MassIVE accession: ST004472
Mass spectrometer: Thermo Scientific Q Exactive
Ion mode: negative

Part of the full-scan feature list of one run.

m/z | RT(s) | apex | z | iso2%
356.103 | 943 | 1.2e5 | - | -
147.067 | 944 | 1.7e5 | - | -
156.997 | 944 | 1.3e5 | - | -
78.936 | 944 | 1.3e5 | - | -
251.097 | 944 | 1.2e5 | - | -
96.938 | 944 | 3.6e5 | - | -
138.020 | 946 | 4.2e5 | - | -
233.086 | 946 | 1.2e5 | - | -
155.065 | 946 | 1.1e5 | - | -
96.939 | 947 | 3.8e5 | - | -
78.936 | 947 | 1.3e5 | - | -
78.981 | 948 | 1.3e5 | - | -
305.068 | 949 | 2.9e5 | - | -
76.970 | 949 | 1.9e5 | - | -
78.937 | 950 | 1.3e5 | - | -
140.960 | 951 | 1.8e5 | - | -
96.938 | 954 | 3.7e5 | - | -
293.176 | 954 | 6.3e5 | 1 | -
76.970 | 954 | 1.9e5 | - | -
97.000 | 955 | 3.7e5 | - | -
96.999 | 957 | 3.4e5 | - | -
122.033 | 957 | 1.3e5 | - | -
278.000 | 958 | 2.2e5 | - | -
320.047 | 958 | 1.4e5 | - | -
140.963 | 958 | 8.3e5 | - | -
115.003 | 958 | 2.8e5 | - | -
96.939 | 959 | 3.7e5 | - | -
78.936 | 960 | 1.3e5 | - | -
141.071 | 960 | 7.3e5 | - | -
140.963 | 962 | 7.3e5 | - | -
96.939 | 962 | 3.7e5 | - | -
611.144 | 962 | 4.2e5 | - | -
96.999 | 962 | 3.3e5 | - | -
140.961 | 964 | 2.9e5 | - | -
115.003 | 964 | 2.6e5 | - | -
612.147 | 964 | 1.2e5 | - | -
96.938 | 964 | 3.4e5 | - | -
426.022 | 965 | 2.9e5 | - | -
78.981 | 965 | 1.4e5 | - | -
306.076 | 965 | 4.2e5 | - | -
117.929 | 965 | 1.3e5 | - | -
92.975 | 967 | 2.3e5 | - | -
425.080 | 967 | 1.3e5 | - | -
141.071 | 967 | 6.0e5 | - | -
587.978 | 967 | 1.0e5 | - | -
78.937 | 967 | 1.4e5 | - | -
134.017 | 968 | 3.0e5 | - | -
141.070 | 968 | 5.9e5 | - | -
96.938 | 968 | 3.3e5 | - | -
115.003 | 969 | 3.4e5 | - | -
235.953 | 969 | 1.6e5 | - | -
97.000 | 970 | 4.5e5 | - | -
78.981 | 970 | 1.8e5 | - | -
115.003 | 971 | 3.5e5 | - | -
96.938 | 971 | 4.8e5 | - | -
92.975 | 971 | 2.3e5 | - | -
217.003 | 972 | 1.8e5 | - | -
134.894 | 972 | 3.0e5 | - | -
191.103 | 972 | 2.6e5 | - | -
203.023 | 972 | 2.0e5 | - | -
482.961 | 972 | 1.4e5 | - | -
87.009 | 972 | 2.5e5 | - | -
202.025 | 972 | 1.6e5 | - | -
96.939 | 973 | 4.1e5 | - | -
71.013 | 973 | 1.2e5 | - | -
96.938 | 973 | 5.0e5 | - | -
195.051 | 973 | 1.8e5 | - | -
506.991 | 973 | 1.4e5 | - | -
129.055 | 974 | 2.0e5 | - | -
98.972 | 974 | 1.2e5 | - | -
123.902 | 975 | 1.5e5 | - | -
140.964 | 976 | 5.4e5 | 1 | -
141.071 | 976 | 4.9e5 | - | -
141.069 | 977 | 4.0e5 | - | -
85.029 | 977 | 2.3e5 | - | -
166.014 | 977 | 1.5e5 | - | -
96.938 | 977 | 5.6e5 | - | -
101.024 | 977 | 3.0e5 | - | -
87.009 | 978 | 3.3e5 | - | -
122.033 | 978 | 1.4e5 | - | -
193.023 | 978 | 5.4e5 | - | -
198.917 | 978 | 3.2e5 | - | -
336.887 | 978 | 3.2e5 | - | -
114.936 | 978 | 2.2e5 | - | -
456.846 | 978 | 1.4e5 | - | -
521.982 | 979 | 1.7e5 | - | -
96.940 | 979 | 4.9e5 | - | -
143.107 | 979 | 2.5e5 | - | -
190.933 | 980 | 3.9e5 | - | -
87.009 | 980 | 3.1e5 | - | -
140.965 | 980 | 1.8e5 | - | -
112.012 | 980 | 1.8e5 | 1 | -
190.938 | 980 | 1.7e5 | - | -
173.009 | 980 | 3.6e5 | - | -
191.105 | 981 | 3.9e5 | - | -
129.019 | 981 | 2.7e5 | 1 | -
156.998 | 981 | 1.3e5 | - | -
80.963 | 981 | 1.2e5 | - | -
89.024 | 981 | 4.8e5 | 1 | -
190.936 | 981 | 4.2e5 | - | -
147.030 | 981 | 2.2e5 | - | -
105.038 | 982 | 5.2e5 | - | -
87.009 | 982 | 3.3e5 | - | -
314.905 | 983 | 4.5e5 | - | -
98.974 | 983 | 3.4e5 | - | -
115.003 | 983 | 3.1e5 | - | -
96.939 | 983 | 5.8e5 | - | -
98.024 | 983 | 2.9e5 | - | -
191.102 | 985 | 3.7e5 | - | -
158.925 | 985 | 1.5e5 | - | -
78.981 | 985 | 2.0e5 | - | -
96.939 | 986 | 6.0e5 | - | -
97.000 | 986 | 5.6e5 | - | -
117.019 | 987 | 1.3e5 | - | -
105.038 | 987 | 4.7e5 | - | -
434.864 | 988 | 1.7e5 | - | -
159.965 | 988 | 2.0e5 | - | -
141.068 | 988 | 2.2e5 | - | -
78.936 | 988 | 2.0e5 | - | -
87.009 | 989 | 3.1e5 | - | -
141.069 | 989 | 2.9e5 | - | -
115.003 | 989 | 2.4e5 | - | -
85.029 | 990 | 2.1e5 | - | -
140.964 | 990 | 3.3e5 | - | -
87.009 | 990 | 3.0e5 | - | -
97.000 | 990 | 5.6e5 | - | -
96.940 | 990 | 4.2e5 | - | -
78.937 | 990 | 1.6e5 | - | -
196.894 | 991 | 4.0e5 | - | -
141.070 | 991 | 3.3e5 | - | -
134.017 | 991 | 2.0e5 | - | -
78.981 | 991 | 1.9e5 | - | -
97.000 | 991 | 5.5e5 | - | -
96.938 | 991 | 4.6e5 | - | -
141.069 | 991 | 2.7e5 | - | -
143.071 | 991 | 1.2e5 | - | -
190.934 | 992 | 3.6e5 | 1 | -
191.102 | 992 | 2.8e5 | - | -
78.981 | 992 | 1.6e5 | - | -
96.939 | 992 | 5.5e5 | - | -
105.038 | 992 | 4.3e5 | - | -
140.963 | 992 | 3.3e5 | 1 | -
78.936 | 992 | 1.9e5 | - | -
115.076 | 992 | 1.8e5 | - | -
97.000 | 993 | 5.1e5 | - | -
141.071 | 993 | 2.9e5 | - | -
191.106 | 993 | 3.4e5 | - | -
292.923 | 993 | 3.4e5 | - | -
96.939 | 994 | 5.1e5 | - | -
140.963 | 994 | 3.1e5 | - | -
78.936 | 994 | 1.8e5 | - | -
532.840 | 994 | 1.1e5 | - | -
190.935 | 994 | 3.6e5 | - | -
412.882 | 994 | 2.1e5 | - | -
143.107 | 995 | 2.4e5 | - | -
191.102 | 996 | 3.3e5 | - | -
141.069 | 996 | 2.9e5 | - | -
78.981 | 996 | 1.6e5 | - | -
87.009 | 997 | 2.9e5 | - | -
96.939 | 997 | 5.1e5 | - | -
85.029 | 997 | 2.0e5 | - | -
78.936 | 997 | 1.7e5 | - | -
115.076 | 997 | 1.7e5 | - | -
191.106 | 998 | 2.9e5 | - | -
115.003 | 998 | 2.1e5 | - | -
147.030 | 998 | 1.7e5 | - | -
157.087 | 998 | 1.2e5 | - | -
78.981 | 999 | 1.6e5 | - | -
140.964 | 999 | 2.8e5 | - | -
87.009 | 999 | 2.7e5 | - | -
143.107 | 999 | 2.4e5 | - | -
115.003 | 999 | 1.9e5 | - | -
156.998 | 999 | 1.5e5 | - | -
92.975 | 1000 | 2.3e5 | - | -
129.055 | 1000 | 2.2e5 | - | -
96.999 | 1000 | 4.7e5 | - | -
191.103 | 1000 | 3.2e5 | 1 | -
141.070 | 1000 | 2.9e5 | - | -
140.962 | 1000 | 2.7e5 | - | -
78.936 | 1000 | 1.5e5 | - | -
92.975 | 1001 | 2.5e5 | - | -
140.964 | 1001 | 2.8e5 | - | -
78.937 | 1001 | 1.5e5 | - | -
85.029 | 1003 | 1.7e5 | - | -
115.040 | 1003 | 4.8e5 | - | -
141.070 | 1003 | 2.8e5 | - | -
97.000 | 1004 | 4.4e5 | - | -
78.981 | 1004 | 1.5e5 | - | -
122.033 | 1004 | 1.6e5 | - | -
96.939 | 1005 | 4.2e5 | - | -
115.003 | 1005 | 1.9e5 | - | -
191.106 | 1006 | 2.2e5 | - | -
213.085 | 1006 | 1.3e5 | - | -
122.033 | 1006 | 1.4e5 | - | -
85.029 | 1006 | 1.7e5 | - | -
78.936 | 1006 | 1.1e5 | - | -
143.107 | 1007 | 2.5e5 | - | -
96.999 | 1007 | 3.5e5 | - | -
141.070 | 1007 | 2.7e5 | - | -
190.936 | 1010 | 3.3e5 | - | -
141.068 | 1011 | 1.1e5 | - | -
156.998 | 1012 | 1.6e5 | - | -
96.939 | 1013 | 3.4e5 | - | -
76.970 | 1013 | 2.0e5 | - | -
154.947 | 1013 | 1.4e5 | - | -
191.102 | 1015 | 2.6e5 | - | -
140.962 | 1015 | 2.4e5 | - | -
191.104 | 1016 | 3.5e5 | - | -
92.975 | 1016 | 2.1e5 | - | -
96.939 | 1016 | 3.4e5 | - | -
154.947 | 1017 | 1.5e5 | - | -
143.107 | 1017 | 2.6e5 | - | -
101.061 | 1017 | 1.9e5 | - | -
78.981 | 1017 | 1.2e5 | - | -
191.106 | 1018 | 2.2e5 | - | -
147.030 | 1019 | 1.8e5 | - | -
92.975 | 1020 | 2.2e5 | - | -
154.947 | 1020 | 1.5e5 | - | -
96.999 | 1020 | 2.6e5 | - | -
85.029 | 1020 | 1.9e5 | - | -
154.947 | 1021 | 1.6e5 | - | -
190.934 | 1022 | 3.5e5 | 1 | -
96.939 | 1022 | 3.1e5 | - | -
140.962 | 1022 | 2.2e5 | - | -
78.936 | 1022 | 1.1e5 | - | -
115.076 | 1022 | 1.8e5 | - | -
101.061 | 1023 | 2.1e5 | - | -
156.998 | 1024 | 1.7e5 | - | -
85.029 | 1024 | 1.7e5 | - | -
154.947 | 1024 | 1.6e5 | - | -
87.009 | 1025 | 2.6e5 | - | -
294.993 | 1025 | 1.9e5 | - | -
97.000 | 1027 | 2.9e5 | - | -
76.970 | 1027 | 2.6e5 | - | -
141.071 | 1027 | 2.1e5 | - | -
190.936 | 1028 | 3.3e5 | - | -
96.939 | 1028 | 2.9e5 | - | -
143.107 | 1028 | 2.6e5 | - | -
140.964 | 1028 | 2.1e5 | - | -
146.101 | 1028 | 1.9e5 | - | -
154.947 | 1028 | 1.7e5 | - | -
141.069 | 1031 | 1.5e5 | - | -
190.934 | 1031 | 2.6e5 | - | -
154.947 | 1031 | 1.8e5 | - | -
191.106 | 1031 | 2.1e5 | - | -
145.155 | 1032 | 1.0e5 | - | -
115.003 | 1032 | 1.9e5 | - | -
174.107 | 1033 | 1.9e5 | - | -
101.061 | 1033 | 2.1e5 | - | -
255.107 | 1033 | 1.0e5 | - | -
191.103 | 1034 | 2.3e5 | - | -
96.999 | 1034 | 2.5e5 | - | -
141.069 | 1034 | 1.9e5 | - | -
145.153 | 1034 | 1.6e5 | - | -
136.991 | 1035 | 1.4e5 | - | -
96.938 | 1035 | 2.5e5 | - | -
140.962 | 1035 | 1.9e5 | - | -
145.041 | 1035 | 1.7e5 | - | -
154.947 | 1036 | 2.0e5 | - | -
97.000 | 1037 | 2.6e5 | - | -
191.105 | 1037 | 2.0e5 | - | -
141.071 | 1037 | 1.9e5 | - | -
154.947 | 1039 | 2.0e5 | - | -
146.095 | 1039 | 1.3e5 | - | -
92.975 | 1040 | 2.1e5 | - | -
141.071 | 1041 | 1.8e5 | - | -
265.057 | 1041 | 2.4e5 | - | -
95.980 | 1041 | 1.4e5 | - | -
227.101 | 1042 | 4.6e5 | - | -
278.000 | 1042 | 4.5e5 | - | -
146.966 | 1042 | 3.5e5 | - | -
196.994 | 1042 | 2.0e5 | - | -
241.086 | 1042 | 1.8e5 | - | -
96.939 | 1042 | 2.5e5 | - | -
190.936 | 1042 | 2.0e5 | - | -
140.964 | 1042 | 1.8e5 | - | -
106.041 | 1043 | 1.1e5 | - | -
141.069 | 1043 | 1.4e5 | - | -
154.947 | 1043 | 2.0e5 | - | -
243.075 | 1043 | 2.0e5 | - | -
141.070 | 1044 | 1.8e5 | - | -
76.970 | 1045 | 2.5e5 | - | -
97.000 | 1045 | 2.5e5 | - | -
154.947 | 1046 | 2.0e5 | - | -
115.003 | 1046 | 2.0e5 | - | -
191.104 | 1046 | 2.3e5 | - | -
145.153 | 1046 | 1.9e5 | - | -
141.070 | 1046 | 1.8e5 | - | -
320.047 | 1046 | 1.3e5 | - | -
232.979 | 1047 | 1.1e5 | - | -
96.939 | 1048 | 2.3e5 | - | -
140.963 | 1048 | 1.7e5 | - | -
145.042 | 1048 | 1.7e5 | - | -
101.061 | 1048 | 2.2e5 | - | -
92.975 | 1049 | 2.3e5 | - | -
247.990 | 1049 | 1.2e5 | - | -
235.953 | 1050 | 7.1e5 | - | -
154.947 | 1050 | 2.1e5 | - | -
143.071 | 1050 | 1.2e5 | - | -
129.055 | 1050 | 2.1e5 | - | -
190.933 | 1050 | 1.8e5 | - | -
313.931 | 1050 | 1.7e5 | - | -
191.105 | 1051 | 2.4e5 | 1 | 14
146.966 | 1051 | 2.4e5 | - | -
97.000 | 1051 | 2.3e5 | - | -
154.947 | 1052 | 2.1e5 | - | -
156.001 | 1052 | 2.7e5 | - | -
145.155 | 1052 | 1.2e5 | - | -
145.042 | 1053 | 1.4e5 | - | -
140.963 | 1053 | 1.7e5 | - | -
190.935 | 1053 | 2.7e5 | - | -
141.069 | 1054 | 1.3e5 | - | -
96.939 | 1054 | 2.3e5 | - | -
129.055 | 1054 | 2.1e5 | - | -
101.024 | 1055 | 2.3e5 | - | -
85.029 | 1055 | 1.7e5 | - | -
191.103 | 1056 | 2.8e5 | 1 | -
96.999 | 1056 | 2.3e5 | - | -
141.070 | 1056 | 1.6e5 | - | -
145.153 | 1056 | 1.2e5 | - | -
122.033 | 1056 | 1.5e5 | - | -
138.019 | 1057 | 4.8e5 | - | -
191.105 | 1057 | 2.9e5 | - | -
101.061 | 1057 | 2.0e5 | - | -
141.071 | 1057 | 1.6e5 | - | -
190.936 | 1057 | 2.9e5 | - | -
140.964 | 1057 | 1.6e5 | - | -
145.043 | 1057 | 1.1e5 | - | -
87.009 | 1058 | 2.6e5 | - | -
154.947 | 1058 | 2.2e5 | - | -
156.005 | 1058 | 1.3e5 | - | -
191.102 | 1058 | 2.8e5 | - | -
96.999 | 1058 | 2.1e5 | - | -
141.069 | 1058 | 1.5e5 | - | -
96.939 | 1059 | 2.4e5 | - | -
87.009 | 1059 | 2.7e5 | - | -
145.042 | 1059 | 1.1e5 | - | -
172.958 | 1059 | 4.6e5 | - | -
156.998 | 1059 | 1.9e5 | - | -
236.953 | 1060 | 3.4e5 | - | -
96.939 | 1060 | 2.4e5 | - | -
85.029 | 1060 | 1.7e5 | - | -
140.963 | 1060 | 1.7e5 | - | -
190.936 | 1061 | 3.4e5 | 1 | -
76.970 | 1061 | 2.4e5 | - | -
105.038 | 1062 | 2.8e5 | - | -
141.071 | 1063 | 1.6e5 | - | -
97.000 | 1063 | 2.4e5 | - | -
143.107 | 1064 | 2.7e5 | - | -
154.947 | 1064 | 1.9e5 | - | -
191.104 | 1066 | 3.4e5 | 1 | -
97.000 | 1066 | 2.3e5 | - | -
141.070 | 1066 | 1.4e5 | - | -
87.009 | 1066 | 2.8e5 | - | -
96.999 | 1067 | 2.1e5 | - | -
195.905 | 1067 | 1.5e5 | - | -
112.012 | 1067 | 1.5e5 | - | -
190.935 | 1068 | 3.8e5 | - | -
198.983 | 1068 | 3.3e5 | - | -
105.038 | 1068 | 2.9e5 | - | -
96.939 | 1068 | 2.5e5 | - | -
140.963 | 1068 | 1.6e5 | - | -
154.947 | 1069 | 2.0e5 | - | -
85.029 | 1069 | 2.0e5 | - | -
101.024 | 1072 | 2.6e5 | - | -
96.939 | 1072 | 2.3e5 | - | -
140.964 | 1072 | 1.3e5 | - | -
191.104 | 1073 | 4.0e5 | - | -
97.000 | 1073 | 2.5e5 | - | -
129.055 | 1073 | 2.0e5 | - | -
115.003 | 1073 | 1.6e5 | - | -
141.070 | 1073 | 1.5e5 | - | -
87.009 | 1074 | 3.0e5 | - | -
129.055 | 1074 | 1.9e5 | - | -
112.012 | 1074 | 1.7e5 | - | -
154.947 | 1075 | 1.7e5 | - | -
190.934 | 1076 | 4.0e5 | 1 | -
96.938 | 1076 | 2.4e5 | - | -
105.038 | 1076 | 2.4e5 | - | -
115.076 | 1076 | 1.7e5 | - | -
140.962 | 1076 | 1.4e5 | - | -
147.030 | 1076 | 1.8e5 | - | -
191.107 | 1076 | 1.7e5 | - | -
96.999 | 1077 | 2.4e5 | - | -
129.019 | 1077 | 2.3e5 | - | -
85.029 | 1077 | 2.0e5 | - | -
254.913 | 1077 | 2.8e5 | - | -
87.009 | 1077 | 2.6e5 | - | -
252.924 | 1077 | 2.4e5 | - | -
